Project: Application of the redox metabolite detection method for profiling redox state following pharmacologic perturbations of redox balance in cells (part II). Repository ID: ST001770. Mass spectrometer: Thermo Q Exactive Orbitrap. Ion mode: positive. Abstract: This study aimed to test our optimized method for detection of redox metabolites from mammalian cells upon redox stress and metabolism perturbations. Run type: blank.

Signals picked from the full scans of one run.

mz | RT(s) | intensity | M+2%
282.222 | 31 | 6.9e4 | -
415.211 | 32 | 7.9e4 | -
251.128 | 34 | 6.3e4 | -
304.175 | 35 | 7.1e4 | -
141.066 | 35 | 7.0e4 | -
138.091 | 37 | 9.2e4 | -
203.184 | 37 | 7.3e4 | -
431.383 | 40 | 9.9e4 | -
167.143 | 40 | 8.9e4 | -
127.075 | 40 | 8.3e4 | -
139.087 | 40 | 8.1e4 | -
225.185 | 40 | 6.8e4 | -
333.300 | 41 | 1.0e5 | -
145.050 | 41 | 8.3e4 | -
544.333 | 41 | 8.0e4 | -
634.452 | 41 | 7.9e4 | -
327.078 | 41 | 7.5e4 | -
262.165 | 41 | 7.2e4 | -
374.342 | 41 | 6.8e4 | -
127.039 | 41 | 6.7e4 | -
91.054 | 41 | 6.3e4 | -
254.183 | 43 | 9.3e4 | -
238.165 | 43 | 7.9e4 | -
364.342 | 43 | 6.5e4 | -
164.921 | 46 | 9.5e4 | -
173.081 | 46 | 8.1e4 | -
346.233 | 47 | 5.8e4 | -
109.101 | 50 | 8.2e4 | -
434.335 | 50 | 7.5e4 | -
186.009 | 50 | 7.3e4 | -
294.228 | 50 | 7.2e4 | -
236.073 | 50 | 6.6e4 | -
257.149 | 52 | 7.4e4 | -
459.416 | 52 | 6.8e4 | -
204.123 | 52 | 6.5e4 | -
126.103 | 52 | 6.3e4 | -
310.310 | 53 | 7.5e4 | -
218.139 | 53 | 7.4e4 | -
154.086 | 53 | 6.3e4 | -
242.175 | 53 | 6.2e4 | -
163.112 | 56 | 6.4e4 | -
149.096 | 56 | 5.5e4 | -
340.268 | 59 | 8.2e4 | -
211.097 | 59 | 7.3e4 | -
425.287 | 61 | 7.5e4 | -
411.431 | 63 | 1.5e5 | -
317.280 | 63 | 1.1e5 | -
203.184 | 63 | 9.2e4 | -
428.275 | 63 | 8.8e4 | -
138.091 | 63 | 8.6e4 | -
439.382 | 63 | 8.0e4 | -
546.401 | 63 | 7.5e4 | -
187.097 | 63 | 7.1e4 | -
244.154 | 63 | 6.2e4 | -
308.279 | 63 | 5.8e4 | -
127.075 | 67 | 8.9e4 | -
137.096 | 67 | 7.1e4 | -
304.176 | 67 | 6.2e4 | -
275.258 | 67 | 6.1e4 | -
237.170 | 67 | 6.0e4 | -
213.160 | 69 | 8.1e4 | -
385.178 | 69 | 6.6e4 | -
200.201 | 69 | 6.6e4 | -
282.221 | 72 | 6.6e4 | -
211.097 | 72 | 6.3e4 | -
227.183 | 74 | 8.6e4 | -
235.080 | 74 | 7.1e4 | -
355.368 | 74 | 6.8e4 | -
121.101 | 74 | 6.8e4 | -
452.395 | 74 | 6.6e4 | -
127.112 | 74 | 6.1e4 | -
199.133 | 76 | 8.6e4 | -
340.268 | 76 | 7.9e4 | -
189.149 | 76 | 7.0e4 | -
167.143 | 76 | 6.7e4 | -
158.118 | 76 | 6.2e4 | -
251.128 | 76 | 6.2e4 | -
411.431 | 78 | 1.0e5 | -
160.097 | 78 | 7.0e4 | -
289.248 | 78 | 7.0e4 | -
332.162 | 78 | 6.2e4 | -
202.144 | 80 | 7.2e4 | -
91.054 | 80 | 6.6e4 | -
203.184 | 82 | 8.4e4 | -
334.222 | 82 | 7.6e4 | -
178.123 | 82 | 6.6e4 | -
477.153 | 82 | 6.4e4 | -
227.128 | 82 | 6.3e4 | -
170.129 | 82 | 5.7e4 | -
175.097 | 82 | 5.6e4 | -
72.081 | 85 | 9.0e4 | -
429.377 | 85 | 8.3e4 | -
301.205 | 85 | 8.3e4 | -
157.086 | 85 | 7.8e4 | -
363.172 | 85 | 7.2e4 | -
127.087 | 85 | 7.2e4 | -
138.055 | 85 | 6.4e4 | -
242.284 | 85 | 6.1e4 | -
489.362 | 85 | 6.0e4 | -
436.342 | 85 | 6.0e4 | -
551.219 | 87 | 6.3e4 | -
246.134 | 87 | 5.8e4 | -
250.892 | 89 | 1.3e5 | -
254.183 | 89 | 7.0e4 | -
157.122 | 91 | 6.9e4 | -
200.165 | 91 | 6.3e4 | -
157.097 | 91 | 5.7e4 | -
336.326 | 93 | 7.7e4 | -
127.075 | 93 | 7.6e4 | -
113.060 | 93 | 7.6e4 | -
234.134 | 93 | 7.5e4 | -
340.268 | 93 | 7.4e4 | -
211.097 | 93 | 7.1e4 | -
352.248 | 93 | 6.9e4 | -
344.316 | 93 | 6.7e4 | -
225.185 | 93 | 6.3e4 | -
143.082 | 93 | 6.3e4 | -
193.159 | 93 | 6.3e4 | -
162.113 | 93 | 6.0e4 | -
238.165 | 93 | 5.6e4 | -
211.133 | 96 | 6.8e4 | -
238.180 | 96 | 6.1e4 | -
613.182 | 98 | 7.2e4 | -
628.195 | 100 | 3.4e5 | -
637.494 | 100 | 3.3e5 | -
554.176 | 100 | 2.8e5 | -
702.213 | 100 | 2.7e5 | -
371.101 | 100 | 2.6e5 | -
193.122 | 100 | 9.9e4 | -
115.075 | 100 | 7.5e4 | -
180.102 | 100 | 6.7e4 | -
216.159 | 100 | 6.4e4 | -
123.040 | 100 | 6.2e4 | -
163.112 | 100 | 6.0e4 | -
352.321 | 100 | 5.7e4 | -
389.112 | 102 | 1.2e5 | -
759.222 | 102 | 9.0e4 | -
621.440 | 102 | 6.7e4 | -
135.081 | 102 | 6.6e4 | -
218.139 | 102 | 6.6e4 | -
116.053 | 102 | 6.6e4 | -
227.183 | 102 | 6.5e4 | -
251.128 | 102 | 6.4e4 | -
187.133 | 102 | 5.9e4 | -
297.082 | 104 | 2.0e5 | -
117.102 | 104 | 6.1e4 | -
109.101 | 106 | 7.5e4 | -
137.096 | 106 | 6.2e4 | -
223.064 | 109 | 2.7e5 | -
143.107 | 109 | 8.4e4 | -
294.227 | 109 | 7.9e4 | -
357.147 | 109 | 6.6e4 | -
241.216 | 109 | 6.5e4 | -
198.149 | 109 | 6.3e4 | -
278.269 | 109 | 6.2e4 | -
247.227 | 111 | 1.1e5 | -
322.295 | 111 | 7.5e4 | -
212.143 | 111 | 7.3e4 | -
225.185 | 111 | 6.6e4 | -
180.102 | 111 | 6.5e4 | -
242.284 | 111 | 6.0e4 | -
169.086 | 113 | 2.7e5 | -
269.175 | 113 | 1.3e5 | -
476.395 | 113 | 8.1e4 | -
236.073 | 113 | 7.6e4 | -
267.171 | 113 | 7.3e4 | -
371.228 | 113 | 6.9e4 | -
215.164 | 113 | 6.6e4 | -
336.311 | 113 | 6.1e4 | -
163.112 | 113 | 5.8e4 | -
150.128 | 115 | 8.4e4 | -
121.101 | 115 | 7.9e4 | -
286.201 | 115 | 7.9e4 | -
225.148 | 115 | 7.9e4 | -
431.383 | 115 | 7.8e4 | -
186.113 | 115 | 7.8e4 | -
200.201 | 115 | 7.7e4 | -
306.300 | 115 | 7.3e4 | -
134.118 | 115 | 7.1e4 | -
211.133 | 115 | 7.0e4 | -
146.092 | 115 | 6.9e4 | -
473.103 | 115 | 6.8e4 | -
416.373 | 115 | 6.6e4 | -
304.175 | 115 | 5.8e4 | -
752.514 | 115 | 5.8e4 | -
301.141 | 115 | 5.8e4 | -
309.227 | 115 | 5.6e4 | -
255.159 | 117 | 5.4e5 | -
272.185 | 117 | 4.1e5 | -
300.216 | 117 | 2.1e5 | -
106.086 | 122 | 6.9e4 | -
246.170 | 124 | 7.2e4 | -
218.139 | 124 | 6.8e4 | -
158.081 | 124 | 5.8e4 | -
214.253 | 124 | 5.6e4 | -
181.159 | 124 | 5.5e4 | -
173.153 | 126 | 6.5e4 | -
174.128 | 126 | 6.2e4 | -
237.170 | 126 | 6.1e4 | -
246.133 | 126 | 6.1e4 | -
241.216 | 126 | 5.5e4 | -
383.217 | 128 | 1.2e5 | -
257.149 | 128 | 1.0e5 | -
365.207 | 128 | 8.3e4 | -
464.374 | 128 | 7.5e4 | -
193.134 | 128 | 7.2e4 | -
227.183 | 128 | 6.8e4 | -
232.980 | 128 | 6.5e4 | -
137.096 | 128 | 6.4e4 | -
112.087 | 128 | 6.3e4 | -
245.194 | 128 | 5.8e4 | -
215.158 | 128 | 5.6e4 | -
306.300 | 130 | 6.8e4 | -
175.112 | 133 | 6.7e4 | -
200.165 | 133 | 6.7e4 | -
166.134 | 133 | 6.2e4 | -
237.185 | 133 | 5.8e4 | -
266.160 | 133 | 5.5e4 | -
231.159 | 135 | 8.4e4 | -
188.128 | 135 | 7.5e4 | -
254.183 | 135 | 7.1e4 | -
179.128 | 135 | 7.0e4 | -
109.101 | 135 | 6.9e4 | -
157.086 | 135 | 6.5e4 | -
760.220 | 135 | 6.4e4 | -
238.165 | 135 | 6.1e4 | -
336.311 | 137 | 5.9e4 | -
157.122 | 139 | 6.9e4 | -
121.101 | 139 | 5.9e4 | -
198.149 | 141 | 9.4e4 | -
220.133 | 141 | 5.9e4 | -
239.139 | 143 | 2.6e6 | -
261.121 | 143 | 2.5e5 | -
196.126 | 143 | 1.3e5 | -
212.149 | 143 | 1.1e5 | -
212.106 | 143 | 8.2e4 | -
127.075 | 143 | 7.7e4 | -
202.144 | 143 | 5.9e4 | -
402.094 | 143 | 5.9e4 | -
212.087 | 146 | 8.3e4 | -
154.086 | 146 | 6.4e4 | -
165.091 | 146 | 6.0e4 | -
156.102 | 146 | 5.9e4 | -
232.169 | 146 | 5.6e4 | -
158.081 | 146 | 5.6e4 | -
128.954 | 148 | 1.9e6 | -
203.184 | 148 | 7.2e4 | -
213.094 | 148 | 5.7e4 | -
290.884 | 150 | 8.0e4 | -
206.089 | 150 | 6.1e4 | -
463.147 | 150 | 5.6e4 | -
471.105 | 152 | 8.9e4 | -
111.055 | 152 | 7.6e4 | -
211.097 | 152 | 7.5e4 | -
204.913 | 152 | 7.0e4 | -
402.016 | 152 | 6.6e4 | -
150.128 | 152 | 6.2e4 | -
137.096 | 157 | 5.5e4 | -
160.097 | 159 | 7.5e4 | -
205.143 | 159 | 7.0e4 | -
116.071 | 159 | 6.8e4 | -
551.219 | 159 | 6.0e4 | -
106.086 | 159 | 6.0e4 | -
267.172 | 159 | 5.9e4 | -
238.165 | 159 | 5.8e4 | -
625.236 | 159 | 5.7e4 | -
336.105 | 161 | 9.3e4 | -
259.190 | 161 | 6.7e4 | -
163.112 | 161 | 5.9e4 | -
237.185 | 161 | 5.7e4 | -
121.101 | 163 | 6.4e4 | -
215.158 | 165 | 8.0e4 | -
238.180 | 165 | 5.6e4 | -
193.159 | 165 | 5.6e4 | -
353.121 | 168 | 1.2e5 | -
212.085 | 168 | 8.3e4 | -
360.324 | 168 | 7.2e4 | -
431.384 | 168 | 7.1e4 | -
157.086 | 168 | 6.9e4 | -
246.170 | 168 | 6.4e4 | -
209.190 | 168 | 6.3e4 | -
241.216 | 168 | 6.3e4 | -
446.348 | 168 | 6.0e4 | -
332.185 | 168 | 6.0e4 | -
174.113 | 168 | 5.8e4 | -
149.023 | 170 | 1.7e6 | -
131.086 | 170 | 7.5e4 | -
198.185 | 170 | 7.3e4 | -
106.086 | 170 | 5.8e4 | -
417.040 | 170 | 5.6e4 | -
254.994 | 170 | 5.5e4 | -
167.143 | 172 | 5.7e4 | -
102.128 | 172 | 5.6e4 | -
760.220 | 174 | 6.5e4 | -
225.185 | 174 | 6.3e4 | -
180.102 | 174 | 6.0e4 | -
232.980 | 176 | 6.8e4 | -
87.044 | 178 | 6.4e4 | -
171.149 | 181 | 2.1e6 | -
212.143 | 181 | 8.8e4 | -
289.273 | 181 | 8.4e4 | -
428.373 | 181 | 7.2e4 | -
306.300 | 181 | 6.9e4 | -
411.431 | 181 | 6.5e4 | -
186.149 | 181 | 5.7e4 | -
178.131 | 181 | 5.7e4 | -
389.257 | 183 | 7.6e4 | -
229.143 | 183 | 7.1e4 | -
304.300 | 183 | 6.9e4 | -
296.918 | 183 | 5.9e4 | -
157.122 | 183 | 5.8e4 | -
400.306 | 183 | 5.6e4 | -
432.238 | 187 | 8.9e4 | -
570.457 | 187 | 7.2e4 | -
187.097 | 187 | 5.7e4 | -
171.102 | 189 | 1.1e5 | -
403.361 | 189 | 7.7e4 | -
312.228 | 189 | 6.8e4 | -
232.169 | 189 | 6.7e4 | -
272.258 | 189 | 6.1e4 | -
213.149 | 189 | 5.9e4 | -
277.180 | 189 | 5.6e4 | -
708.488 | 189 | 5.6e4 | -
223.064 | 189 | 5.5e4 | -
212.106 | 192 | 1.1e5 | -
448.364 | 192 | 7.7e4 | -
284.331 | 192 | 7.6e4 | -
400.306 | 192 | 6.7e4 | -
175.112 | 192 | 6.0e4 | -
173.081 | 192 | 5.8e4 | -
202.144 | 194 | 5.5e4 | -
128.954 | 196 | 2.0e6 | -
200.165 | 202 | 6.5e4 | -
345.231 | 202 | 5.9e4 | -
206.089 | 202 | 5.5e4 | -
254.994 | 205 | 5.6e4 | -
209.190 | 207 | 6.6e4 | -
138.091 | 207 | 5.6e4 | -
123.080 | 209 | 6.6e4 | -
448.364 | 209 | 6.6e4 | -
431.384 | 209 | 6.0e4 | -
237.170 | 209 | 5.7e4 | -
157.097 | 211 | 6.2e4 | -
125.107 | 211 | 6.2e4 | -
228.123 | 211 | 5.5e4 | -
198.149 | 213 | 6.2e4 | -
213.148 | 213 | 5.9e4 | -
167.143 | 213 | 5.6e4 | -
267.172 | 213 | 5.6e4 | -
708.487 | 218 | 6.4e4 | -
128.082 | 218 | 6.1e4 | -
166.134 | 218 | 5.8e4 | -
468.390 | 220 | 6.5e4 | -
144.102 | 220 | 6.0e4 | -
150.128 | 220 | 6.0e4 | -
227.184 | 220 | 5.8e4 | -
168.978 | 220 | 5.6e4 | -
371.163 | 222 | 7.5e4 | -
253.127 | 222 | 7.2e4 | -
171.149 | 224 | 2.1e6 | -
613.182 | 224 | 7.5e4 | -
524.265 | 224 | 7.3e4 | -
241.216 | 224 | 5.9e4 | -
212.106 | 226 | 7.3e4 | -
118.123 | 226 | 7.0e4 | -
127.075 | 226 | 6.4e4 | -
112.087 | 226 | 6.3e4 | -
255.232 | 226 | 5.9e4 | -
249.206 | 226 | 5.7e4 | -
477.310 | 226 | 5.6e4 | -
301.141 | 226 | 5.5e4 | -
127.087 | 226 | 5.5e4 | -
237.169 | 229 | 6.4e4 | -
143.082 | 229 | 6.2e4 | -
196.126 | 229 | 5.7e4 | -
164.136 | 231 | 5.8e4 | -
225.148 | 231 | 5.7e4 | -
174.113 | 231 | 5.5e4 | -
131.086 | 233 | 6.5e4 | -
198.185 | 233 | 6.3e4 | -
332.279 | 233 | 6.1e4 | -
259.190 | 233 | 5.7e4 | -
212.106 | 237 | 8.8e4 | -
322.295 | 237 | 7.5e4 | -
111.055 | 237 | 6.9e4 | -
402.094 | 237 | 6.4e4 | -
431.384 | 237 | 5.9e4 | -
242.284 | 237 | 5.8e4 | -
227.184 | 242 | 5.7e4 | -
98.984 | 244 | 1.7e5 | -
212.106 | 246 | 8.4e4 | -
203.184 | 246 | 8.1e4 | -
166.108 | 246 | 6.9e4 | -
246.170 | 246 | 5.5e4 | -
212.143 | 248 | 6.7e4 | -
157.134 | 248 | 6.5e4 | -
400.097 | 248 | 6.3e4 | -
464.373 | 248 | 6.1e4 | -
112.087 | 248 | 6.1e4 | -
275.258 | 248 | 5.7e4 | -
